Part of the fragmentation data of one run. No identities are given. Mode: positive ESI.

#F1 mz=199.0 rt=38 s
# M/Z	rel. int.
47.5	22.2
48.8	25.4
50.1	28.1
54.5	20.1
61.5	21.7
61.7	17.5
63.9	25.4
116.9	32.8
117.0	19.0
117.1	18.0
122.9	40.2
129.7	20.1
131.2	22.2
134.9	21.2
135.0	21.7
135.9	25.9
139.0	98.9
139.9	17.5
141.0	24.9
143.0	19.0
144.0	21.2
151.0	23.3
152.6	22.2
152.9	18.0
156.8	19.0
157.0	100.0
159.0	49.2
167.0	18.0
174.4	18.0
175.0	75.1
176.0	30.7
177.0	68.3
178.0	30.7
185.0	29.1
189.0	20.1
193.0	29.6

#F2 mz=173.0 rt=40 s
# M/Z	rel. int.
58.0	24.3
70.2	23.5
75.6	40.4
85.3	31.6
88.9	39.7
89.0	39.7
90.9	31.6
94.9	13.2
98.0	29.4
107.0	75.0
107.5	26.5
109.0	36.8
116.0	41.2
116.9	62.5
117.9	30.9
120.9	33.8
125.0	65.4
127.9	25.0
134.0	55.9
135.9	37.5
136.9	32.3
138.9	36.8
139.0	100.0
153.0	33.8
157.0	51.5
161.7	33.1
164.5	10.3
166.2	5.1
173.0	5.9

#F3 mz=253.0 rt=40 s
# M/Z	rel. int.
59.5	17.9
92.6	13.6
96.0	14.0
121.0	21.9
122.0	15.8
132.9	13.6
134.3	18.3
139.0	26.9
164.7	17.9
164.9	17.6
172.4	13.6
183.9	15.4
185.9	28.7
194.8	16.8
195.9	15.4
196.3	15.1
198.9	100.0
199.9	14.0
203.0	18.6
203.9	18.3
204.3	24.4
204.9	17.2
208.9	30.1
210.5	18.6
210.9	19.4
212.9	17.6
216.9	54.5
217.0	22.2
217.9	35.5
228.9	14.3
231.9	21.9
234.9	73.8
236.9	19.4
238.0	18.3
239.4	19.0
253.0	17.9

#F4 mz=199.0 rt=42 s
# M/Z	rel. int.
47.4	16.0
66.2	12.1
78.0	16.3
79.3	13.6
79.3	18.3
80.3	22.6
86.6	13.2
97.0	17.9
101.7	18.3
107.0	11.7
111.8	22.2
116.9	24.5
120.9	17.9
122.9	45.9
132.0	30.3
134.9	18.7
137.0	16.3
139.0	54.1
140.0	15.2
140.7	17.5
141.0	25.7
142.0	12.1
150.9	16.0
153.0	24.5
155.1	13.6
157.0	100.0
158.0	12.8
159.0	17.5
159.0	36.6
165.0	18.7
175.0	79.4
176.0	20.6
177.0	20.6
179.9	18.3
194.9	17.5
195.0	14.4

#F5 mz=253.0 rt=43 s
# M/Z	rel. int.
46.2	12.0
67.5	12.3
75.3	14.0
78.9	13.3
85.4	12.3
85.8	14.3
99.0	14.3
100.4	19.2
132.9	14.6
139.0	12.7
140.9	13.0
147.0	15.3
147.0	14.0
155.9	12.3
160.0	16.9
168.9	13.3
174.0	18.8
177.9	12.3
180.9	21.4
182.9	14.3
186.4	17.2
195.9	17.5
198.9	52.9
200.9	17.9
208.9	15.3
208.9	14.9
216.9	42.8
217.9	26.0
218.9	23.7
220.0	15.3
234.9	100.0
236.9	22.1
238.9	18.2
239.9	12.0
253.0	24.4
253.0	13.0

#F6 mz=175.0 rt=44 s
# M/Z	rel. int.
64.1	21.1
67.8	32.3
74.1	23.6
78.4	28.6
80.1	35.4
86.0	24.8
89.8	26.7
98.0	44.7
99.3	19.3
107.0	50.9
116.0	53.4
116.5	41.6
116.9	28.0
120.9	39.1
121.9	24.2
122.9	19.9
126.8	32.3
134.0	54.6
134.9	31.7
136.9	23.6
137.5	27.3
137.9	26.7
138.9	100.0
139.7	29.8
139.9	61.5
141.0	24.8
143.0	21.7
144.0	29.2
146.0	24.8
154.0	25.5
157.0	24.8
158.0	29.8
159.0	36.0
167.4	24.8
172.8	29.2
175.0	83.3

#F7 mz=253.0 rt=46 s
# M/Z	rel. int.
51.2	25.0
55.1	14.6
74.7	16.5
80.4	22.3
83.2	15.8
84.2	14.2
140.9	16.9
149.9	18.1
151.5	20.4
157.0	18.5
172.9	16.5
176.9	21.9
181.4	16.5
181.9	17.7
182.9	14.6
187.9	21.9
195.9	20.4
198.9	100.0
199.0	23.1
199.1	15.8
199.9	35.4
200.9	14.6
208.9	19.2
210.0	16.1
216.9	55.8
229.9	20.4
230.9	18.5
231.9	21.5
234.9	15.0
234.9	76.6
236.0	46.9
237.1	18.8
238.9	18.5
248.9	18.1
253.0	33.5
253.0	20.4

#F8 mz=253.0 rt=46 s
# M/Z	rel. int.
81.9	9.1
121.0	16.1
125.7	9.8
126.5	9.1
127.9	10.0
128.0	10.5
128.6	9.8
129.9	10.0
132.9	9.4
147.8	9.2
158.9	10.0
168.9	9.4
170.9	9.4
180.9	16.6
182.9	10.7
187.5	9.4
198.9	50.6
199.9	15.0
200.9	15.5
201.4	10.0
203.9	9.6
204.4	12.9
208.9	10.2
216.9	67.5
217.0	11.3
218.4	9.6
221.0	9.4
230.9	10.9
232.9	9.2
234.9	9.6
235.0	100.0
235.9	22.7
236.9	23.8
237.1	10.4
242.9	9.1
253.0	29.2

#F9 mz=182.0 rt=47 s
# M/Z	rel. int.
89.0	30.8
98.0	27.7
98.5	22.0
104.1	10.3
107.0	79.0
114.0	15.9
116.0	35.9
123.0	20.5
125.0	23.1
125.0	22.6
125.8	12.3
127.0	28.7
129.0	28.2
131.1	8.2
134.0	100.0
134.5	42.6
140.9	29.7
143.0	25.6
146.0	22.0
151.0	12.8
153.0	25.6
167.0	26.7
169.9	29.2
171.0	22.6

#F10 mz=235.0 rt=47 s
# M/Z	rel. int.
46.3	43.1
56.2	23.1
58.6	34.6
108.0	28.5
116.0	36.9
116.9	33.8
125.0	26.1
134.9	20.0
140.7	30.8
153.0	33.8
157.0	24.6
157.9	45.4
160.9	21.5
168.9	41.5
176.8	25.4
178.9	43.1
180.9	27.7
182.9	30.8
185.3	21.5
187.9	59.2
188.9	21.5
194.9	33.1
196.9	24.6
198.9	100.0
200.9	26.9
203.4	34.6
204.5	43.8
206.9	20.8
208.9	42.3
214.0	38.5
216.9	39.2
217.0	30.0
218.9	24.6
233.0	29.2
234.9	53.1
234.9	98.4

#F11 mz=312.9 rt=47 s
# M/Z	rel. int.
56.3	43.8
77.4	20.3
79.0	25.5
95.5	24.8
125.1	19.6
177.4	19.6
178.9	32.0
205.1	26.1
212.4	35.3
224.9	35.3
227.9	20.9
236.9	24.2
242.9	24.8
242.9	24.2
246.9	24.8
251.9	26.1
258.9	32.7
260.9	23.5
261.4	30.1
263.9	21.6
264.9	17.7
268.9	26.8
274.9	31.4
276.9	100.0
277.7	21.6
277.9	32.0
278.9	24.8
286.9	35.9
294.9	51.0
295.9	27.4
296.9	42.5
298.9	32.0
298.9	31.4
299.4	41.8
299.9	26.1
312.9	27.4

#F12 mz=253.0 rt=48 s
# M/Z	rel. int.
56.6	11.6
61.4	10.9
64.5	10.7
72.3	11.1
76.6	15.8
91.7	10.9
108.6	11.6
134.9	20.0
135.8	12.5
146.6	12.3
153.0	12.8
156.4	13.9
160.3	10.7
162.8	11.4
168.9	10.9
169.1	10.9
173.0	12.5
176.9	14.1
176.9	12.8
177.9	15.1
180.9	23.0
182.9	13.9
185.9	11.1
194.9	11.8
198.9	100.0
199.4	12.1
199.9	32.5
200.9	14.4
203.9	20.2
208.4	12.1
208.9	10.9
216.9	51.0
218.9	14.8
234.9	90.2
239.9	11.1
253.0	45.2

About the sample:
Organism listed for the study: Actinomyces
Instrument: maXis
Study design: Fractions of extracts from 39 marine-derived actinomycete bacterial strains were analysed by LC-MS for natural product discovery. Solvent blanks are interspersed between samples. No experimental comparison is designed.
Dataset: ICBG Stuffs Upload
Repository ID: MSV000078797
